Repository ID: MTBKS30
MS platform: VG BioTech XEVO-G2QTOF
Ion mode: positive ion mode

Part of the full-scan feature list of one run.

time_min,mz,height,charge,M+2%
0.07,97.967,7.4e1,-,-
0.10,97.972,7.0e1,-,-
0.13,97.968,1.0e2,-,-
0.23,141.962,7.6e1,-,-
0.38,97.970,8.5e1,-,-
0.47,97.967,6.7e1,-,-
1.29,132.137,4.0e2,-,-
1.79,91.054,4.4e1,-,-
1.81,121.064,9.7e2,-,-
1.83,93.069,8.4e1,-,-
1.83,77.038,4.6e1,-,-
2.05,168.102,5.5e1,-,-
2.05,151.076,9.8e2,-,-
2.14,605.235,4.7e2,-,-
2.17,163.038,5.6e2,-,-
2.19,117.034,2.3e2,-,-
2.26,103.053,6.5e1,-,-
2.35,145.066,7.6e1,-,-
2.44,72.081,1.2e2,-,-
2.47,605.234,6.8e2,-,-
2.55,163.038,2.2e2,-,-
2.65,163.038,1.7e3,-,-
2.65,517.121,8.8e1,-,-
2.66,499.129,2.5e2,-,-
2.73,297.072,1.7e2,-,-
2.73,157.048,1.5e2,-,-
2.74,273.061,4.3e2,-,-
2.74,325.075,3.5e2,-,-
2.74,691.182,2.5e2,-,-
2.74,121.027,3.8e1,-,-
2.79,111.042,5.8e1,-,-
2.83,692.206,6.7e1,-,-
2.84,691.191,4.1e2,-,-
2.84,499.122,2.6e2,-,-
2.85,163.039,9.6e2,-,-
2.85,326.070,5.6e1,-,-
2.85,401.113,4.1e1,-,-
2.86,499.134,2.1e2,-,-
2.86,337.094,2.0e2,-,-
2.86,710.190,1.9e2,-,-
2.86,273.067,4.1e1,-,-
2.87,297.081,1.8e2,-,-
2.87,129.055,1.3e2,-,-
2.88,691.174,2.6e2,-,-
2.88,175.058,1.3e2,-,-
2.90,447.113,7.9e2,-,-
3.05,89.042,7.7e1,-,-
3.08,163.039,9.7e3,1,1
3.08,145.028,1.1e3,1,-
3.08,135.043,5.9e2,-,-
3.08,355.101,5.8e2,-,-
3.08,117.033,5.6e2,1,-
3.09,355.098,4.1e2,-,-
3.10,89.036,1.1e2,-,-
3.11,165.039,1.1e2,-,-
3.12,118.038,4.1e1,-,-
3.38,163.039,1.5e3,-,-
3.46,121.100,9.7e1,-,-
3.48,119.085,1.3e2,-,-
3.75,611.163,4.2e2,-,-
3.88,648.212,3.7e3,-,-
3.88,630.201,2.4e3,-,-
3.89,649.216,6.0e3,1,-
3.89,631.205,3.3e3,1,-
3.89,509.181,1.2e3,-,-
3.89,510.184,1.0e3,-,-
3.90,122.027,2.6e2,-,-
4.15,314.137,9.1e2,1,-
4.20,177.053,1.1e3,-,-
4.43,122.027,3.4e2,-,-
4.59,651.215,1.1e2,-,-
4.63,491.167,1.0e2,-,-
4.65,511.196,2.0e2,-,-
4.65,473.166,1.8e2,-,-
4.66,648.212,1.2e3,-,-
4.66,509.182,8.9e2,1,-
4.66,630.205,7.7e2,1,-
4.66,631.178,7.1e1,-,-
4.66,493.194,8.2e1,-,-
4.68,633.224,1.7e2,-,-
4.71,632.208,5.8e2,-,-
4.78,492.177,2.4e2,-,-
4.78,481.193,2.1e2,-,-
4.78,463.181,8.7e1,-,-
4.79,649.216,4.7e3,1,-
4.79,648.213,3.2e3,-,-
4.79,122.027,6.7e2,1,-
4.79,509.190,6.0e2,-,-
4.79,499.196,1.7e2,1,-
4.79,511.171,1.2e2,-,-
4.79,631.195,9.3e1,-,-
4.79,528.191,4.5e2,-,-
4.79,527.196,4.3e2,-,-
4.79,491.155,1.4e2,-,-
4.79,652.207,9.7e1,-,-
4.80,528.208,2.2e2,-,-
4.84,649.163,2.0e1,-,-
4.85,509.177,1.3e3,-,-
4.89,630.197,2.3e2,-,-
4.89,511.189,1.5e2,-,-
5.05,453.184,1.8e1,-,-
5.22,465.206,6.1e1,-,-
5.23,511.192,2.7e2,-,-
5.23,493.179,1.6e2,-,-
5.29,591.153,1.2e3,-,-
5.29,475.176,2.6e2,-,-
5.30,493.196,3.2e2,-,-
5.32,512.201,1.1e2,-,-
5.42,626.171,1.3e2,-,-
5.42,528.190,8.2e1,-,-
5.44,500.204,9.1e1,-,-
5.46,499.189,1.1e2,-,-
5.46,626.149,7.7e1,-,-
5.46,609.156,2.0e1,-,-
5.47,499.207,1.5e2,-,-
5.47,413.166,1.9e1,-,-
5.49,509.193,1.4e2,-,-
5.49,510.189,5.7e1,-,-
5.54,509.183,1.5e2,-,-
5.55,627.175,4.5e1,-,-
5.56,499.199,8.3e1,-,-
5.56,481.176,6.8e1,-,-
5.61,527.190,2.0e2,-,-
5.61,509.177,6.3e1,-,-
5.68,491.175,2.0e2,-,-
5.68,481.181,1.5e2,-,-
5.70,509.183,1.1e3,1,14
5.70,511.205,1.4e2,-,-
5.70,527.194,6.2e2,1,-
5.70,473.158,5.1e1,-,-
5.72,447.180,2.0e1,-,-
5.73,187.072,6.1e1,-,-
5.81,483.202,2.4e3,1,7
5.81,466.193,1.1e2,-,-
5.82,465.182,1.4e2,-,-
5.83,119.086,3.9e1,-,-
6.24,494.197,1.0e2,-,-
6.29,707.370,1.1e2,-,-
6.60,475.174,2.0e2,-,-
6.60,243.099,8.4e1,-,-
6.61,494.189,3.3e2,-,-
6.61,449.186,6.5e1,-,-
6.61,131.087,5.8e1,-,-
6.62,167.086,4.2e1,-,-
6.62,413.166,4.0e1,-,-
6.65,241.084,3.6e1,-,-
7.70,511.197,3.6e3,1,5
7.70,493.185,9.9e2,-,-
7.70,494.197,3.2e2,-,-
7.71,1021.386,1.4e3,1,18
11.25,106.903,3.7e1,-,-
11.86,813.493,4.0e2,-,-
11.92,149.930,1.5e2,-,-
13.38,97.968,1.2e2,-,-
13.42,141.958,9.0e1,-,-
13.45,141.962,6.8e1,-,-
13.59,141.958,7.6e1,-,-
13.62,97.969,1.6e2,-,-
13.74,141.956,9.8e1,-,-
13.75,97.967,1.3e2,-,-
13.85,97.967,1.6e2,-,-
13.85,141.958,1.0e2,-,-
13.92,97.975,2.7e1,-,-
14.17,141.954,4.1e1,-,-
14.17,97.970,1.1e2,-,-
14.20,97.967,7.8e1,-,-
14.25,97.964,2.5e1,-,-
14.28,97.966,1.2e2,-,-
14.32,141.956,8.5e1,-,-
14.36,97.968,4.5e1,-,-
14.40,141.960,1.1e2,-,-
14.46,97.965,5.4e1,-,-
14.52,97.968,9.1e1,-,-
14.54,97.971,5.0e1,-,-
14.69,97.967,9.6e1,-,-
14.83,97.967,8.4e1,-,-
14.87,97.970,9.4e1,-,-
